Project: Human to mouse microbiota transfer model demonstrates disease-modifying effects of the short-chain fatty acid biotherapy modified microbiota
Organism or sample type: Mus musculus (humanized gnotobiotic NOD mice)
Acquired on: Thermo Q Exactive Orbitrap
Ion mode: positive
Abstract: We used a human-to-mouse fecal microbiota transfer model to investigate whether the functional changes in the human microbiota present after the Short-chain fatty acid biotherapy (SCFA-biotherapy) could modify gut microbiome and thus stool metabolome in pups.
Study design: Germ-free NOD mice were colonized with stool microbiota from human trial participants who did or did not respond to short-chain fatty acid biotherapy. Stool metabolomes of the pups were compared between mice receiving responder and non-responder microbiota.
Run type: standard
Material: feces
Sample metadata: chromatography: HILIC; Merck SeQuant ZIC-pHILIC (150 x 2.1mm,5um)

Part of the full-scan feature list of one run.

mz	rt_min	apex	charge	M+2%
300.2047	7.53	6.4e5	-	-
210.0530	7.53	1.4e5	-	-
197.1292	7.53	9.8e4	-	-
159.1499	7.53	9.5e4	-	-
91.0544	7.53	8.9e4	-	-
88.0757	7.54	2.0e5	-	-
171.1205	7.54	1.1e5	-	-
219.1751	7.54	9.6e4	-	-
126.0916	7.56	9.2e4	-	-
115.0543	7.57	2.9e5	-	-
601.4094	7.57	1.2e5	-	-
157.0863	7.57	1.2e5	-	-
305.1134	7.57	9.7e4	-	-
610.8656	7.57	9.4e4	-	-
142.0655	7.59	2.8e5	-	-
190.0774	7.59	2.6e5	-	-
128.1073	7.59	1.1e5	-	-
173.0714	7.59	1.0e5	-	-
310.2013	7.59	9.6e4	-	-
294.2071	7.59	9.2e4	-	-
121.0400	7.62	5.0e5	-	-
303.0870	7.62	1.3e5	-	-
334.8735	7.62	1.1e5	-	-
716.8286	7.62	1.1e5	-	-
424.8652	7.63	1.1e5	-	-
476.3300	7.63	9.4e4	-	-
215.1757	7.63	9.1e4	-	-
187.0632	7.65	1.2e5	-	-
226.1805	7.66	1.2e5	-	-
137.9842	7.66	9.9e4	-	-
88.0757	7.68	2.3e5	-	-
343.3060	7.68	1.6e5	-	-
160.0621	7.68	1.5e5	-	-
229.1544	7.68	1.3e5	-	-
173.0440	7.68	1.1e5	-	-
143.0705	7.70	1.4e5	-	-
252.1098	7.71	2.9e5	-	-
284.1136	7.71	2.7e5	-	-
226.9050	7.71	1.4e5	-	-
212.0625	7.71	1.2e5	-	-
212.0747	7.73	1.6e5	-	-
312.8928	7.73	1.0e5	-	-
158.0969	7.73	9.5e4	-	-
195.0884	7.73	9.4e4	-	-
451.1790	7.73	9.1e4	-	-
220.1701	7.74	4.5e5	1	-
212.0335	7.74	1.3e5	-	-
203.1841	7.76	4.0e5	-	-
241.1551	7.76	3.6e5	-	-
340.2044	7.76	1.9e5	-	-
236.0735	7.76	1.8e5	-	-
166.9756	7.76	1.5e5	-	-
600.4059	7.77	3.5e5	-	-
180.0885	7.77	1.7e5	-	-
220.1337	7.77	1.5e5	-	-
153.1027	7.77	1.3e5	-	-
253.1798	7.77	9.5e4	-	-
147.9597	7.77	9.4e4	-	-
99.0554	7.77	9.3e4	-	-
156.0636	7.79	2.5e5	-	-
121.0418	7.79	1.7e5	-	-
193.0957	7.80	3.3e5	-	-
147.0445	7.82	7.2e5	-	-
308.8861	7.82	1.2e5	-	-
121.0357	7.84	2.5e5	-	-
183.1022	7.84	1.6e5	-	-
172.1701	7.84	1.5e5	-	-
384.2205	7.84	1.3e5	-	-
179.1071	7.84	1.1e5	-	-
356.8562	7.84	1.0e5	-	-
170.0815	7.85	2.6e5	-	-
111.0443	7.85	1.9e5	-	-
212.9364	7.85	1.6e5	-	-
116.0709	7.87	4.8e5	-	-
106.0864	7.87	2.8e5	-	-
122.0482	7.88	7.3e5	-	-
287.0389	7.88	1.9e5	-	-
180.1025	7.88	1.7e5	-	-
92.0427	7.88	1.2e5	-	-
340.2168	7.90	3.2e5	-	-
209.1025	7.90	2.4e5	-	-
365.2073	7.90	2.2e5	-	-
148.0395	7.90	2.2e5	-	-
157.0863	7.90	1.8e5	-	-
319.8957	7.90	1.3e5	-	-
234.1340	7.91	2.4e5	-	-
96.0445	7.91	2.2e5	-	-
145.9858	7.91	1.8e5	-	-
229.1556	7.93	2.1e5	-	-
287.0721	7.93	1.9e5	-	-
234.1855	7.93	1.8e5	-	-
118.0612	7.93	1.6e5	-	-
253.9238	7.93	1.5e5	-	-
340.3029	7.94	3.1e5	-	-
168.0808	7.94	3.1e5	-	-
88.0758	7.94	2.5e5	-	-
679.4520	7.94	1.9e5	-	-
343.1545	7.94	1.9e5	-	-
331.2545	7.96	7.2e5	-	-
168.0411	7.96	2.4e5	-	-
213.1784	7.96	1.9e5	-	-
679.5724	7.96	1.7e5	-	-
401.0539	7.98	2.8e5	-	-
316.1886	7.98	1.6e5	-	-
122.0604	7.99	3.2e5	-	-
232.1697	7.99	2.6e5	-	-
137.1329	7.99	2.5e5	-	-
342.2655	7.99	1.8e5	-	-
147.1110	7.99	1.8e5	-	-
463.0552	7.99	1.7e5	-	-
485.0372	7.99	1.5e5	-	-
91.0543	7.99	1.3e5	-	-
124.0056	8.01	5.4e5	-	-
142.0866	8.01	3.5e5	-	-
463.2171	8.01	2.5e5	-	-
290.8849	8.01	2.0e5	-	-
169.0628	8.01	1.7e5	-	-
379.0719	8.01	1.6e5	-	-
111.0443	8.01	1.6e5	-	-
107.0858	8.01	1.5e5	-	-
121.1015	8.02	5.7e5	-	-
124.0767	8.02	5.5e5	-	-
167.0820	8.02	4.0e5	-	-
335.0823	8.02	3.1e5	-	-
186.0766	8.02	3.1e5	-	-
119.0857	8.02	3.1e5	-	-
195.0770	8.02	3.0e5	-	-
141.0915	8.02	2.0e5	-	-
441.0735	8.02	1.7e5	-	-
145.0973	8.02	1.7e5	-	-
172.0973	8.02	1.7e5	-	-
158.1180	8.02	1.6e5	-	-
171.1207	8.02	1.4e5	-	-
239.1503	8.02	1.2e5	-	-
118.0654	8.04	2.2e5	-	-
472.3780	8.04	2.0e5	-	-
340.3286	8.04	1.9e5	-	-
198.1858	8.04	1.3e5	-	-
168.1235	8.04	1.3e5	-	-
318.1911	8.05	1.8e5	-	-
174.1130	8.05	1.7e5	-	-
203.1185	8.07	5.1e5	-	-
156.1024	8.07	2.7e5	-	-
127.0757	8.07	1.9e5	-	-
256.1657	8.07	1.8e5	-	-
178.1342	8.07	1.6e5	-	-
147.9842	8.07	1.2e5	-	-
348.7741	8.07	1.2e5	-	-
631.0185	8.07	1.1e5	-	-
300.7065	8.08	2.6e5	-	-
305.3036	8.08	1.7e5	-	-
210.1494	8.08	1.6e5	-	-
253.1798	8.08	1.0e5	-	-
113.0841	8.08	9.5e4	-	-
125.0963	8.08	9.4e4	-	-
288.0934	8.10	1.4e5	-	-
103.0504	8.12	4.0e5	-	-
340.2169	8.12	3.4e5	-	-
100.1122	8.12	2.5e5	-	-
454.3815	8.12	1.1e5	-	-
187.0971	8.12	1.1e5	-	-
143.0225	8.13	5.5e5	-	-
120.0480	8.13	1.3e5	-	-
227.1391	8.13	1.3e5	-	-
123.0405	8.13	1.1e5	-	-
224.1860	8.13	1.1e5	-	-
144.1386	8.15	1.9e5	-	-
384.2211	8.15	1.1e5	-	-
143.0525	8.16	4.5e5	-	-
126.0553	8.18	5.6e5	-	-
182.1545	8.18	1.0e5	-	-
143.0550	8.20	4.5e5	-	-
143.0189	8.20	4.2e5	-	-
143.0105	8.20	1.4e5	-	-
176.0921	8.20	1.1e5	-	-
143.0461	8.21	6.0e5	-	-
143.0494	8.21	3.7e5	-	-
340.2263	8.21	2.4e5	-	-
340.1914	8.21	1.7e5	-	-
442.9020	8.21	1.3e5	-	-
682.5208	8.21	1.2e5	-	-
224.0915	8.23	1.3e5	-	-
542.8573	8.23	1.0e5	-	-
229.0687	8.24	1.8e5	-	-
332.1863	8.24	9.5e4	-	-
570.8483	8.26	1.5e5	-	-
453.4105	8.26	1.4e5	-	-
158.0968	8.26	9.6e4	-	-
142.9911	8.28	1.7e5	-	-
233.9154	8.28	1.4e5	-	-
121.0399	8.28	9.1e4	-	-
302.5653	8.31	1.7e5	-	-
162.0552	8.31	1.5e5	-	-
173.0814	8.31	1.3e5	-	-
303.3093	8.31	9.9e4	-	-
129.1025	8.31	8.9e4	-	-
212.0684	8.32	1.0e5	-	-
191.0821	8.32	9.6e4	-	-
203.9563	8.34	9.0e4	-	-
280.1047	8.35	2.8e5	-	-
